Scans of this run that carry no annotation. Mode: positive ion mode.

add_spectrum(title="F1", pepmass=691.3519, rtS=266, mz=np.array([149.1344,159.1241,183.1140,195.1393,203.0287,213.1518,247.1517,269.1758,270.1796,345.0593,349.2374,367.2659,395.1942,395.2224,413.2180,431.2290,511.2910,689.3734]), rel=np.array([0.078,0.069,0.080,0.065,0.073,0.114,0.065,1.000,0.116,0.073,0.265,0.065,0.073,0.069,0.212,0.123,0.094,0.399]))

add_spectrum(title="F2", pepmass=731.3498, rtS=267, mz=np.array([133.0992,253.1774,273.1077,279.0675,281.1766,371.0605,433.1775,463.1259,536.3232,569.2900,570.3008,634.2822,639.3323,683.3514,727.3789,728.3950,729.3693,731.3517]), rel=np.array([0.088,0.083,0.078,0.078,0.083,0.083,0.086,0.088,0.081,0.109,0.153,0.096,0.081,0.218,0.655,0.571,0.122,1.000]))

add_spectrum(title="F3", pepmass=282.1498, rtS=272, mz=np.array([93.0686,121.0614,122.0698,123.0803,131.0495,145.0989,152.1123,208.1428,239.1581,254.1091,265.0186,282.1489]), rel=np.array([0.066,0.149,0.075,0.068,0.371,0.070,0.057,0.053,0.075,0.059,0.072,1.000]))

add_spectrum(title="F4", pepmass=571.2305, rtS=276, mz=np.array([91.0626,95.0884,99.0439,117.0677,127.0397,157.0811,159.1167,175.1111,267.1385,305.1694,323.1770,324.1842,353.1051,358.1040,389.1522,467.1100,569.2993,571.2256]), rel=np.array([0.048,0.045,0.052,0.101,0.103,0.049,0.471,0.040,0.045,0.072,0.137,0.099,0.055,0.044,0.044,0.039,0.581,1.000]))

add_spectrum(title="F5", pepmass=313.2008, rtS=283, mz=np.array([81.0693,105.0313,131.0541,136.0115,143.0984,158.9620,175.1530,177.0537,177.1640,210.0794,221.1253,254.1035,260.1019,301.0659,307.1624,308.1275,311.1819,313.2004]), rel=np.array([0.007,0.018,0.008,0.007,0.008,0.008,0.006,0.006,0.006,0.007,0.008,0.008,0.007,0.011,0.008,0.007,0.039,1.000]))

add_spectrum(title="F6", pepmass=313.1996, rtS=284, mz=np.array([105.0297,116.0668,136.0184,180.0604,213.0997,224.0784,225.0452,226.0596,238.0536,254.0575,255.0638,257.0476,270.0498,282.0529,283.0559,300.0616,301.0646,313.2008]), rel=np.array([0.021,0.016,0.032,0.017,0.014,0.013,0.014,0.048,0.016,0.135,0.019,0.025,0.015,0.229,0.031,0.096,0.020,1.000]))

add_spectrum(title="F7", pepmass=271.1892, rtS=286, mz=np.array([120.0873,193.1556,235.1270,243.1560,269.1590,271.1926]), rel=np.array([0.074,0.070,0.086,0.086,0.051,1.000]))

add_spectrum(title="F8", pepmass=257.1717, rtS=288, mz=np.array([81.0302,125.0563,126.0644,158.0513,160.9598,175.1224,181.9641,184.1143,192.0077,206.1073,207.0322,208.0373,209.0087,210.0168,223.0650,225.0433,227.0233,257.1753]), rel=np.array([0.097,0.110,0.185,0.170,0.077,0.165,0.077,0.077,0.090,0.075,0.526,0.100,0.112,0.090,0.890,1.000,0.085,0.234]))

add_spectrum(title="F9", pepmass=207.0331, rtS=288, mz=np.array([133.0112,147.0497,149.0240,153.0036,154.0009,158.0236,174.0791,176.9870,178.9676,180.9601,189.0266,191.0029,191.9964,193.0028,194.0379,194.9950,196.9709,207.0344]), rel=np.array([0.154,0.108,0.139,0.054,0.093,0.116,0.081,0.073,0.073,0.089,0.116,0.676,0.100,0.131,0.085,0.089,0.147,1.000]))

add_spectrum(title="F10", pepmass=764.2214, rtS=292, mz=np.array([365.0632,371.0609,380.0877,395.1101,396.1116,578.1637,578.6609]), rel=np.array([0.061,0.082,0.043,1.000,0.146,0.114,0.054]))

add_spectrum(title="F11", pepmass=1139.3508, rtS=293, mz=np.array([365.0629,395.1114,396.1172,767.2333,768.2349]), rel=np.array([0.046,1.000,0.176,0.154,0.059]))

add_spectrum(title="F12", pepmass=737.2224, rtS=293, mz=np.array([335.0586,365.0693,365.1028,366.1060,367.1090,380.0910,395.1133,396.1174]), rel=np.array([0.042,0.115,0.657,0.153,0.058,0.073,1.000,0.146]))

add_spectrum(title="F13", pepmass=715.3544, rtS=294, mz=np.array([313.0705,331.1081,352.2632,365.0963,366.1087,367.0774,367.1151,368.0830,395.1079,401.2073,460.2864,493.1496,553.2994,577.2455,603.2635,712.3223,713.3363,715.3525]), rel=np.array([0.035,0.054,0.039,0.048,0.035,0.221,0.049,0.306,0.061,0.034,0.036,0.056,0.108,0.045,0.041,0.034,0.040,1.000]))

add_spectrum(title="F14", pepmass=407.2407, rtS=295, mz=np.array([101.0610,117.0934,188.0302,198.0298,210.0966,305.0492,314.0399,315.0504,319.0321,332.0608,353.2241,361.1015,367.0750,375.0727,389.6552,390.1008,405.2217,407.2422]), rel=np.array([0.074,0.037,0.034,0.039,0.040,0.040,0.046,0.033,0.031,0.043,0.036,0.048,0.118,0.113,0.042,0.050,0.139,1.000]))

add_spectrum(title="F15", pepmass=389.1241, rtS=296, mz=np.array([108.0449,183.0637,206.0469,279.1167,301.0631,314.0517,315.0526,326.0355,329.0272,339.1369,344.0410,345.1062,355.0111,359.0743,360.0895,374.1052,387.2387,389.1198]), rel=np.array([0.065,0.060,0.050,0.063,0.075,0.048,0.096,0.052,0.079,0.060,0.054,0.052,0.054,0.592,0.063,0.077,0.225,1.000]))

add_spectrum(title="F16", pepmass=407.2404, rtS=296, mz=np.array([95.0894,101.0589,147.9047,225.1490,234.0689,269.0555,299.0238,321.1598,357.0825,372.9538,375.0340,376.0748,385.1302,388.1176,390.0974,405.1229,405.2244,407.2429]), rel=np.array([0.108,0.199,0.070,0.076,0.078,0.059,0.049,0.097,0.051,0.102,0.057,0.062,0.070,0.086,0.073,0.116,0.070,1.000]))

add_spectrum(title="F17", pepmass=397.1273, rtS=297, mz=np.array([91.0567,157.0739,167.1073,177.0262,233.0457,235.0929,243.1566,246.9771,253.1523,281.1841,292.0684,296.9725,363.2377,365.0743,379.2303,395.1105,395.2895,397.1266]), rel=np.array([0.103,0.100,0.096,0.107,0.207,0.100,0.096,0.084,0.100,0.115,0.107,0.107,0.123,0.084,0.084,0.203,0.130,1.000]))

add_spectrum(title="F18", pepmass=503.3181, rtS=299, mz=np.array([106.0886,174.9691,175.0895,176.0626,257.0485,273.1317,299.0522,305.1080,324.0425,339.0946,368.8870,374.1599,408.4530,483.3469,500.3890,501.2220,501.3000,503.3189]), rel=np.array([0.049,0.042,0.027,0.041,0.035,0.025,0.029,0.048,0.031,0.029,0.046,0.029,0.027,0.025,0.028,0.038,0.323,1.000]))

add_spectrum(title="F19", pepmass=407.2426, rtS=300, mz=np.array([127.9467,161.0941,199.0314,212.0493,264.1586,329.2067,334.1389,337.1664,405.1809,405.2233,405.3395,407.2420]), rel=np.array([0.033,0.034,0.030,0.050,0.031,0.027,0.044,0.027,0.029,0.608,0.027,1.000]))

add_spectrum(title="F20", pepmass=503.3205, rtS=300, mz=np.array([101.0700,117.0912,178.9703,224.1619,238.9907,241.0736,289.0786,293.1932,307.1903,317.1334,349.2314,375.2296,399.0947,400.1398,425.1068,501.0050,501.2992,503.3213]), rel=np.array([0.018,0.025,0.024,0.020,0.016,0.024,0.019,0.016,0.020,0.027,0.017,0.021,0.020,0.027,0.031,0.020,0.062,1.000]))

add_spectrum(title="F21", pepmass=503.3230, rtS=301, mz=np.array([118.1394,127.0381,131.0716,222.1019,224.0896,233.0201,239.0802,299.2011,302.0766,326.1388,357.1624,361.0951,419.1678,431.2654,433.1515,454.1497,499.5589,503.3220]), rel=np.array([0.033,0.030,0.045,0.028,0.020,0.019,0.026,0.030,0.023,0.019,0.030,0.029,0.036,0.020,0.029,0.024,0.026,1.000]))

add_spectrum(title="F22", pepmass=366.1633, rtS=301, mz=np.array([131.0004,133.1090,135.1171,145.1010,182.1134,209.0204,219.0209,248.1783,254.1104,261.0327,275.2065,277.2202,325.1496,349.2458,357.1563,357.6620,358.1570,366.1639]), rel=np.array([0.185,0.198,0.414,0.158,0.167,0.153,0.162,0.207,0.221,0.212,0.194,0.288,0.176,0.225,1.000,0.771,0.230,0.234]))

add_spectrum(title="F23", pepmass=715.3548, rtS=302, mz=np.array([230.0997,232.2198,237.0560,311.2068,351.2614,352.2694,363.0960,365.1136,421.2125,437.1406,493.1582,496.7422,553.2960,657.2823,712.3369,712.8527,713.3456,715.3542]), rel=np.array([0.024,0.023,0.030,0.040,0.031,0.037,0.042,0.024,0.024,0.024,0.113,0.022,0.104,0.030,0.055,0.062,0.033,1.000]))

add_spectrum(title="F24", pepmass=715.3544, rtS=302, mz=np.array([85.0299,127.0446,200.0999,284.9724,337.0204,377.1735,437.1294,493.1776,507.1655,553.2980,554.3239,571.0441,620.2078,667.0149,705.1119,712.3522,713.3318,715.3534]), rel=np.array([0.044,0.045,0.045,0.044,0.045,0.044,0.062,0.045,0.070,0.109,0.053,0.047,0.045,0.052,0.048,0.077,0.044,1.000]))

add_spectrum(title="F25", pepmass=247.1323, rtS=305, mz=np.array([116.9846,127.0384,163.1173,173.0926,177.0049,189.0761,213.0273,225.0402,228.1461,229.1449,230.1071,247.1311]), rel=np.array([0.104,0.062,0.062,0.068,0.051,0.065,0.051,0.065,0.060,0.080,0.039,1.000]))

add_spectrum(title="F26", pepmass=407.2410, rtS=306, mz=np.array([101.0597,125.0987,134.0673,192.0793,225.9975,237.0240,288.0853,290.9928,296.9957,313.1563,321.1737,330.0712,333.0831,359.1885,374.0918,404.0933,405.1375,407.2424]), rel=np.array([0.072,0.078,0.093,0.078,0.090,0.093,0.087,0.125,0.090,0.081,0.096,0.116,0.075,0.078,0.078,0.081,0.343,1.000]))

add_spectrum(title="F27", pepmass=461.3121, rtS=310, mz=np.array([178.1516,198.9650,228.0973,229.1098,253.9042,259.0794,261.0590,276.0938,281.1107,287.2375,292.1329,317.0409,322.1572,323.1086,371.0696,426.1532,459.2952,461.3121]), rel=np.array([0.044,0.031,0.027,0.033,0.030,0.033,0.032,0.028,0.032,0.041,0.037,0.041,0.045,0.032,0.030,0.033,0.110,1.000]))

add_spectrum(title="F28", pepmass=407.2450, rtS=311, mz=np.array([135.0237,145.0293,165.0181,191.0721,199.0373,211.0261,212.0651,215.1270,226.0456,241.0704,242.0772,243.0750,293.1291,315.1771,326.0791,381.1606,405.1566,407.2405]), rel=np.array([0.034,0.035,0.043,0.068,0.033,0.173,0.035,0.051,0.115,0.670,0.097,0.039,0.056,0.044,0.033,0.033,0.599,1.000]))

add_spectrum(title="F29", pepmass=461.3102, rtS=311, mz=np.array([97.0270,139.0717,156.9834,210.9758,212.1126,234.1766,244.9983,279.0957,283.0783,299.1230,307.0287,348.9464,356.9805,374.2470,379.1233,427.6933,459.2952,461.3118]), rel=np.array([0.045,0.038,0.039,0.038,0.067,0.041,0.043,0.046,0.045,0.045,0.041,0.041,0.041,0.043,0.046,0.046,0.166,1.000]))

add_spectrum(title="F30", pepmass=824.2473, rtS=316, mz=np.array([395.0751,396.0793,401.0742,410.0995,425.1230,426.1259,623.1792,623.6836]), rel=np.array([0.235,0.047,0.073,0.109,1.000,0.153,0.084,0.064]))

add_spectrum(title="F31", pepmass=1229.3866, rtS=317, mz=np.array([395.0776,396.0806,410.0972,425.1217,426.1281,427.1268,827.2472,828.2547]), rel=np.array([0.170,0.045,0.066,1.000,0.220,0.042,0.139,0.059]))

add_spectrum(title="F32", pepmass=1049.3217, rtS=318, mz=np.array([335.0544,350.0786,365.1019,366.1042,707.2151,708.2116]), rel=np.array([0.075,0.040,1.000,0.182,0.119,0.046]))

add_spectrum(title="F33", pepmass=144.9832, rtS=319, mz=np.array([90.9484,104.0071,116.9696,121.9446,121.9679,123.9651,131.9642,133.9594,144.9805]), rel=np.array([0.079,0.119,0.103,0.046,1.000,0.159,0.444,0.076,0.540]))

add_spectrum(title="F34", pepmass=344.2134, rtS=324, mz=np.array([153.0194,177.0630,221.1152,222.1148,230.0978,284.0712,285.0840,297.0769,298.0791,299.0908,309.0767,310.0756,313.0699,327.0790,328.0929,328.1778,329.1863,344.2126]), rel=np.array([0.015,0.017,0.016,0.025,0.015,0.018,0.024,0.045,0.017,0.015,0.023,0.015,0.042,0.018,0.026,0.085,0.059,1.000]))

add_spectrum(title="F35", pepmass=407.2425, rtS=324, mz=np.array([81.0730,95.0857,159.1157,213.1121,224.9884,238.8707,245.1640,256.8518,268.0985,270.0162,337.9264,340.9944,362.1784,366.1701,372.2556,375.0998,375.1264,407.2430]), rel=np.array([0.015,0.027,0.019,0.015,0.020,0.019,0.022,0.018,0.017,0.019,0.015,0.018,0.015,0.017,0.019,0.023,0.023,1.000]))

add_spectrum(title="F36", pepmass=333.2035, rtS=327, mz=np.array([149.0623,176.9931,181.1148,187.0262,243.1476,249.0350,331.1876,333.2053]), rel=np.array([0.147,0.084,0.047,0.063,0.058,0.037,0.527,1.000]))

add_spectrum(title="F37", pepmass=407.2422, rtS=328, mz=np.array([87.0804,138.9914,145.0290,150.0582,179.0757,197.1192,209.0111,211.0682,215.0131,223.0081,237.0687,275.0894,318.0873,331.0645,374.0926,390.1292,405.2247,407.2448]), rel=np.array([0.064,0.067,0.067,0.081,0.059,0.075,0.061,0.081,0.072,0.061,0.064,0.081,0.117,0.075,0.072,0.103,0.284,1.000]))

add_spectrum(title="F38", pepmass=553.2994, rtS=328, mz=np.array([247.1532,255.1307,264.1010,270.9117,293.0616,305.1659,321.2206,323.1688,342.1437,351.2245,353.0984,359.1304,366.1864,378.1658,433.1949,510.0723,551.2819,553.2993]), rel=np.array([0.061,0.073,0.059,0.055,0.045,0.059,0.051,0.045,0.067,0.047,0.047,0.053,0.067,0.053,0.055,0.055,0.445,1.000]))

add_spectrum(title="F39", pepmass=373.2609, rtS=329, mz=np.array([105.0360,241.1869,327.0738,343.0802,371.2413,373.2572]), rel=np.array([0.046,0.063,0.043,0.097,1.000,0.629]))

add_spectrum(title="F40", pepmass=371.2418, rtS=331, mz=np.array([93.0670,121.0916,132.9663,161.1348,162.1271,201.0959,207.0712,215.1250,259.1957,267.0774,327.0144,340.0955,345.0995,352.2649,355.0873,359.1541,369.2221,371.2440]), rel=np.array([0.056,0.033,0.057,0.039,0.036,0.059,0.053,0.041,0.053,0.056,0.035,0.036,0.045,0.047,0.047,0.044,0.044,1.000]))

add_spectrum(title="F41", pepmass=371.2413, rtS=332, mz=np.array([153.0191,155.1121,165.0696,195.1275,221.0493,230.9665,235.9910,244.0659,272.0483,277.2071,283.0225,299.0529,327.1398,337.1887,343.0788,355.0965,369.2280,371.2436]), rel=np.array([0.046,0.145,0.058,0.064,0.087,0.061,0.046,0.101,0.061,0.081,0.061,0.058,0.052,0.052,0.058,0.064,0.186,1.000]))

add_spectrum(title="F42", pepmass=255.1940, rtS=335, mz=np.array([85.1031,123.0830,123.9682,213.0690,214.1033,215.0937,227.1299,255.1961]), rel=np.array([0.108,0.045,0.098,0.126,0.091,0.091,0.087,1.000]))

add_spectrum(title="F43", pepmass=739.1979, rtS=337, mz=np.array([359.1128,379.2510,381.0949,382.0999]), rel=np.array([0.109,0.045,1.000,0.191]))

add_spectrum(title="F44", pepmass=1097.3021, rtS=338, mz=np.array([359.1131,381.0953,382.0998]), rel=np.array([0.105,1.000,0.181]))

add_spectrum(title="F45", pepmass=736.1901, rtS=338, mz=np.array([359.1118,379.2484,381.0954,382.1003]), rel=np.array([0.178,0.072,1.000,0.166]))

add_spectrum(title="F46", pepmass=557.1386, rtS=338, mz=np.array([186.1459,298.0900,315.0825,326.0821,329.0574,359.1124,360.1168,371.0144,397.0667,415.0746,417.0483,433.0875,434.0866,451.1003,455.0939,504.8118,513.2773,555.2479]), rel=np.array([0.081,0.167,0.101,0.101,0.081,1.000,0.272,0.077,0.088,0.121,0.096,0.090,0.099,0.143,0.081,0.083,0.083,0.083]))

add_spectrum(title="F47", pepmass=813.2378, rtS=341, mz=np.array([365.0640,366.0695,380.0862,395.1118,396.1128,411.0634,441.1177]), rel=np.array([0.198,0.046,0.119,1.000,0.249,0.053,0.264]))

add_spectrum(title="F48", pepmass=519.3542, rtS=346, mz=np.array([99.0830,117.9928,143.0190,171.0066,233.1728,281.0770,310.1260,337.1379,351.8254,399.1730,402.9955,403.7818,421.2031,513.0553,516.3182,517.2399,517.3243,519.3515]), rel=np.array([0.039,0.023,0.023,0.021,0.023,0.040,0.022,0.027,0.033,0.030,0.025,0.022,0.028,0.023,0.023,0.025,0.128,1.000]))

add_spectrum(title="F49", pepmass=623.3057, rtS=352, mz=np.array([321.2037,323.1469,621.4197]), rel=np.array([0.041,0.432,1.000]))

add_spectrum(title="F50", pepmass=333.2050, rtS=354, mz=np.array([149.0647,227.0577,232.1758,293.1161,296.2289,311.1073,312.1109,319.2812,333.2051]), rel=np.array([0.119,0.055,0.046,0.039,0.069,0.060,0.046,0.053,1.000]))

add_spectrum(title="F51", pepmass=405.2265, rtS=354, mz=np.array([112.9968,121.1033,151.0702,177.1289,191.0139,235.1369,238.0209,282.1070,322.3927,325.0326,373.0909,373.1262,376.0149,385.1434,397.6955,403.1368,403.2226,405.2245]), rel=np.array([0.090,0.061,0.076,0.070,0.070,0.067,0.087,0.076,0.102,0.081,0.076,0.073,0.076,0.099,0.073,0.116,0.108,1.000]))

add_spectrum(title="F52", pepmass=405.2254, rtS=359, mz=np.array([175.1318,217.1805,233.1747,301.0726,317.0331,329.0659,332.0554,333.0546,347.0783,357.0579,372.0854,373.0920,375.0717,376.0780,389.0876,390.0952,403.1391,405.2262]), rel=np.array([0.011,0.010,0.017,0.012,0.018,0.022,0.032,0.013,0.080,0.029,0.013,0.014,0.121,0.030,0.018,0.042,0.019,1.000]))

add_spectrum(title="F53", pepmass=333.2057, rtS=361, mz=np.array([149.0615,184.1250,219.0853,273.0943,290.1333,331.1884,333.2041]), rel=np.array([0.081,0.049,0.058,0.052,0.094,0.234,1.000]))

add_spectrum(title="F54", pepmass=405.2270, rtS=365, mz=np.array([109.0985,123.9543,177.0595,184.0210,205.1223,244.0535,301.0765,302.9948,313.0273,323.1472,349.0877,357.1961,369.0903,373.0806,375.1020,380.0669,403.1405,405.2255]), rel=np.array([0.028,0.025,0.024,0.037,0.021,0.023,0.019,0.021,0.022,0.021,0.019,0.019,0.033,0.038,0.028,0.019,0.081,1.000]))

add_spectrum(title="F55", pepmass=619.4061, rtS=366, mz=np.array([115.0779,146.0693,219.1394,230.9317,245.0894,246.9877,306.9542,311.1234,444.1717,484.1446,488.0484,526.7727,559.0248,573.1508,576.0275,603.1178,617.3824,619.4049]), rel=np.array([0.048,0.033,0.039,0.036,0.045,0.065,0.036,0.044,0.036,0.044,0.039,0.034,0.034,0.034,0.036,0.042,0.036,1.000]))

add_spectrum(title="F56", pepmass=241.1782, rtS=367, mz=np.array([81.0327,110.0705,113.0663,116.9820,139.0744,142.0626,145.0534,145.1094,153.0939,155.9760,159.9336,163.0921,177.9526,178.9357,181.9773,183.1442,195.1117,241.1771]), rel=np.array([1.000,0.076,0.088,0.076,0.305,0.092,0.084,0.141,0.185,0.133,0.125,0.116,0.084,0.084,0.104,0.120,0.125,0.088]))

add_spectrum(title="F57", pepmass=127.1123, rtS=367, mz=np.array([84.0815,84.9597,85.0653,95.0887,102.9723,127.1122]), rel=np.array([0.112,0.216,0.172,0.208,0.072,1.000]))

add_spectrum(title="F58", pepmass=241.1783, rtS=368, mz=np.array([81.0317,109.0636,139.0734,142.0597,153.0883,154.0912,180.0537,183.1359,211.1288]), rel=np.array([1.000,0.050,0.417,0.115,0.356,0.043,0.042,0.152,0.050]))

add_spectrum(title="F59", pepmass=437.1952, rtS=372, mz=np.array([135.0792,136.0883,201.1849,229.0740,270.2546,303.1206,313.2385,315.1835,322.8939,354.1709,360.1359,373.9857,380.9634,391.1496,394.1309,397.1776,416.2241,437.1915]), rel=np.array([0.114,0.088,0.110,0.084,0.110,0.081,0.073,0.117,0.073,0.088,0.081,0.077,0.110,0.201,0.084,0.073,0.092,1.000]))

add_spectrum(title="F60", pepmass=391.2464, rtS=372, mz=np.array([145.0527,149.0117,178.1230,232.0732,280.1737,323.0773,329.0279,331.0843,333.1753,335.6691,341.0507,356.0701,359.0728,373.0977,374.1008,382.7033,389.1232,391.2461]), rel=np.array([0.025,0.040,0.025,0.027,0.040,0.028,0.034,0.025,0.029,0.034,0.025,0.029,0.066,0.032,0.073,0.031,0.151,1.000]))

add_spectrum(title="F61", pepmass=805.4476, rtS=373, mz=np.array([117.0350,181.1269,211.0670,227.1281,327.2088,335.2273,345.2468,370.8795,384.1074,392.2507,430.1267,437.1961,438.1949,440.2572,443.2688,475.1881,527.6981,637.3595]), rel=np.array([0.065,0.071,0.058,0.065,0.052,0.068,0.065,0.060,0.076,0.144,0.076,1.000,0.186,0.055,0.065,0.055,0.084,0.097]))

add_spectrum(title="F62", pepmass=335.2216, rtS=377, mz=np.array([91.0580,93.0699,107.0704,171.0705,235.1322,241.1426,242.9554,249.1904,273.1848,275.0411,286.0573,299.2562,306.6715,314.1510,317.1623,323.1416,333.2061,335.2212]), rel=np.array([0.047,0.046,0.043,0.043,0.044,0.049,0.049,0.044,0.046,0.064,0.046,0.044,0.050,0.049,0.047,0.075,0.134,1.000]))

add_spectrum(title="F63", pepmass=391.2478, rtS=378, mz=np.array([105.0727,173.9798,207.0386,216.0112,223.1063,313.0731,316.0587,317.0658,332.0747,332.1235,355.0823,356.0774,359.0717,361.0987,374.0873,389.1212,389.6540,391.2477]), rel=np.array([0.090,0.056,0.081,0.056,0.053,0.093,0.098,0.093,0.107,0.053,0.062,0.076,0.135,0.059,0.059,0.405,0.101,1.000]))

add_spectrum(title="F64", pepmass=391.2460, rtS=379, mz=np.array([169.0133,189.0002,227.0712,243.0615,269.1864,283.0591,311.0187,329.1688,331.0919,341.0759,344.0499,356.0932,359.0836,361.0861,367.0767,389.1259,389.2367,391.2465]), rel=np.array([0.044,0.056,0.046,0.060,0.086,0.056,0.056,0.056,0.093,0.144,0.053,0.046,0.137,0.097,0.046,0.199,0.060,1.000]))

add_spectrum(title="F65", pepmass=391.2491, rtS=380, mz=np.array([129.0742,147.0485,149.0270,197.0027,237.1526,244.0903,269.0817,272.0491,293.0967,331.0692,340.7059,341.0697,345.1254,357.0985,359.0758,360.0841,371.1033,389.1247]), rel=np.array([0.062,0.059,0.114,0.062,0.062,0.059,0.052,0.071,0.071,0.052,0.071,0.052,0.059,0.093,0.222,0.074,0.065,1.000]))

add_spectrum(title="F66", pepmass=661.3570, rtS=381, mz=np.array([91.0554,99.0466,117.0941,127.0393,171.0605,175.1359,177.1194,193.1185,216.0767,252.1783,304.1464,343.1233,344.1389,442.1261,483.0067,613.3137,637.3896,661.3593]), rel=np.array([0.083,0.031,0.082,0.047,0.085,0.063,0.042,0.036,0.057,0.038,0.035,0.042,0.044,0.041,0.050,0.036,0.031,1.000]))

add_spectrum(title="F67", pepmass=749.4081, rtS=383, mz=np.array([106.0727,146.1086,157.0136,199.0927,213.1339,215.1077,229.0799,271.1741,419.2192,451.1750,505.3472,640.3464,679.2449,728.4379,729.4354,745.4255,747.4490,749.4070]), rel=np.array([0.030,0.023,0.035,0.017,0.017,0.022,0.019,0.019,0.023,0.020,0.018,0.023,0.028,0.041,0.029,0.027,0.020,1.000]))

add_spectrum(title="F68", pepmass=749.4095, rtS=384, mz=np.array([105.0722,121.0797,147.0783,199.0958,214.1161,263.1644,273.1938,274.1317,321.1360,345.1675,391.1553,433.1727,464.2346,489.1628,517.3195,565.2441,726.2456,749.4091]), rel=np.array([0.069,0.060,0.063,0.055,0.063,0.058,0.058,0.066,0.058,0.071,0.071,0.066,0.069,0.102,0.080,0.066,0.066,1.000]))

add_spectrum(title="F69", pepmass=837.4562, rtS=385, mz=np.array([105.0724,156.0732,157.0666,188.0684,262.1160,271.1449,392.1509,593.1150,595.3196,595.3575,611.3223,691.2962,729.0560,777.1502,816.4699,833.5149,834.5162,837.4608]), rel=np.array([0.029,0.022,0.026,0.023,0.021,0.027,0.021,0.021,0.024,0.032,0.032,0.023,0.026,0.021,0.021,0.042,0.051,1.000]))

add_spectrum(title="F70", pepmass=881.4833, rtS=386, mz=np.array([87.0406,91.0589,121.0619,147.0902,149.1117,207.0528,217.1043,238.1087,309.1697,531.6777,535.7190,592.0626,609.0909,737.4738,877.5390,878.5262,879.5017,881.4847]), rel=np.array([0.046,0.042,0.040,0.029,0.032,0.027,0.028,0.032,0.031,0.026,0.029,0.028,0.032,0.025,0.177,0.035,0.045,1.000]))

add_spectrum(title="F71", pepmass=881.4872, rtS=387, mz=np.array([163.0964,166.9790,196.0858,218.0858,269.1770,283.1095,311.0616,331.1415,354.0533,367.0258,391.1431,535.0820,594.7070,727.2061,763.7906,877.5063,877.5505,881.4973]), rel=np.array([0.106,0.106,0.146,0.106,0.154,0.154,0.106,0.102,0.150,0.122,0.102,0.106,0.187,0.102,0.106,0.260,0.146,1.000]))

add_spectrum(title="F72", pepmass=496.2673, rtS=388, mz=np.array([105.0687,121.0662,133.0867,155.1008,165.0921,177.1155,199.1288,270.1504,309.1931,323.1904,433.2481,433.7367,485.2755,485.7860,493.2508,493.7861,494.2900,496.2656]), rel=np.array([0.230,0.105,0.117,0.070,0.059,0.059,0.060,0.047,0.052,0.059,0.047,0.047,0.121,0.065,0.114,0.101,0.205,1.000]))

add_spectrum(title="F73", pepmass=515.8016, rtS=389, mz=np.array([93.0684,105.0387,105.0678,107.0911,147.0977,152.0607,165.0877,173.1034,177.1136,190.1238,192.1083,209.1217,234.1251,270.1387,281.0811,353.1901,355.1278,399.1534]), rel=np.array([0.527,0.582,0.981,0.618,0.618,0.600,0.873,0.673,0.800,0.582,0.654,0.600,0.654,1.000,0.873,0.545,0.964,0.636]))

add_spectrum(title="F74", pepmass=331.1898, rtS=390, mz=np.array([174.9115,185.0887,192.9921,268.2670,269.2816,279.0467,293.2137,331.1932]), rel=np.array([0.050,0.045,0.069,0.119,0.055,0.055,0.064,1.000]))

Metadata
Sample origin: Citrus sinensis
Mass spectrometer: maXis 4G
Strain: Valencia orange
Extract: ethanol
Material: leaf
Study: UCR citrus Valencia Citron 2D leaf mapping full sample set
